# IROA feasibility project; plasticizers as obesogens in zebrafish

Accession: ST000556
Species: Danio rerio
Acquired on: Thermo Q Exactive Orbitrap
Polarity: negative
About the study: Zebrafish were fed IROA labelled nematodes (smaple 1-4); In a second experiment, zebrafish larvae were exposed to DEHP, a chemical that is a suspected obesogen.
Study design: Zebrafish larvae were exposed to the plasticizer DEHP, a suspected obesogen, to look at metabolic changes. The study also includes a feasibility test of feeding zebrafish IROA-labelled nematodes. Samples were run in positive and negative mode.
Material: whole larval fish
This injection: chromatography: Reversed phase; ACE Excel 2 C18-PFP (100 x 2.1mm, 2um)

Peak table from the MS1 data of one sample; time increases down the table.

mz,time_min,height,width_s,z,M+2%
279.100,8.20,2.3e4,2,-,-
92.025,8.20,4.9e4,6,-,-
289.129,8.20,4.8e4,2,1,-
215.093,8.21,1.2e5,3,1,-
273.098,8.21,3.2e4,3,-,-
372.902,8.21,2.3e4,21,-,-
168.144,8.23,1.3e5,3,1,-
254.100,8.25,2.2e4,2,-,-
145.087,8.25,5.1e4,2,-,-
229.107,8.26,5.6e4,3,1,-
188.093,8.26,3.0e4,3,-,-
262.101,8.26,2.1e4,2,-,-
194.113,8.26,3.1e4,3,-,-
256.080,8.26,2.1e4,2,-,-
240.135,8.27,3.4e4,2,-,-
98.024,8.29,4.0e4,14,-,-
255.086,8.29,6.5e4,2,1,-
243.124,8.29,2.4e4,3,-,-
238.931,8.30,2.2e4,21,-,-
287.114,8.30,2.3e4,3,-,-
92.025,8.31,5.0e4,2,-,-
257.103,8.31,5.3e4,3,1,-
164.957,8.32,7.3e4,50,-,-
331.139,8.32,3.4e4,2,-,-
378.919,8.34,3.9e4,20,-,-
247.119,8.34,8.5e4,2,1,-
242.114,8.36,4.1e4,2,-,-
219.893,8.36,2.3e4,23,-,-
159.066,8.36,3.2e4,3,-,-
175.959,8.37,9.9e4,50,-,-
102.956,8.37,1.6e5,50,-,-
316.946,8.37,3.8e4,21,-,-
232.915,8.39,3.3e4,21,-,-
92.025,8.39,4.3e4,5,-,-
166.924,8.40,6.4e4,49,-,-
317.123,8.40,7.9e4,3,1,-
178.949,8.40,6.8e4,49,-,-
127.077,8.40,2.3e4,3,-,-
310.930,8.41,7.4e4,21,-,-
215.093,8.41,4.3e4,2,1,-
